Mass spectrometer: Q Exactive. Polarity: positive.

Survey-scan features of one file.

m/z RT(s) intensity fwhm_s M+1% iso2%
306.099 293 7.5e4 13 - -
559.149 293 6.7e4 12 - -
455.057 295 1.8e5 58 - -
530.152 295 9.6e4 28 - -
568.131 295 8.2e4 25 - -
504.162 295 6.6e4 9 - -
304.113 296 2.5e5 28 - -
132.066 296 2.0e5 49 - -
273.119 296 1.7e5 27 - -
529.095 296 1.6e5 54 - -
321.081 296 1.1e5 31 - -
376.087 296 9.1e4 15 - -
287.087 296 7.8e4 19 - -
392.099 296 6.4e4 13 - -
100.039 296 6.3e4 10 - -
95.060 298 1.0e5 110 - -
202.071 299 4.3e5 24 - -
432.079 299 3.3e5 58 - -
229.082 299 1.9e5 28 - -
252.034 299 7.0e4 18 - -
434.079 301 2.1e5 43 - -
137.071 301 1.5e5 34 - -
230.066 301 1.3e5 55 - -
244.081 302 1.0e5 61 - -
174.089 302 9.1e4 16 - -
215.102 302 8.2e4 19 - -
400.243 305 6.5e4 33 - -
452.175 305 5.3e4 9 - -
623.241 307 4.4e5 28 - -
583.202 307 3.9e5 46 - -
538.193 307 3.0e5 19 48 -
296.097 307 2.2e5 27 - -
554.188 307 1.9e5 19 - -
545.211 307 1.6e5 24 - -
209.092 307 1.4e5 30 - -
466.200 307 1.2e5 21 - -
514.157 307 1.2e5 36 - -
465.151 307 1.1e5 27 - -
537.197 307 1.0e5 18 - -
512.178 307 9.7e4 43 - -
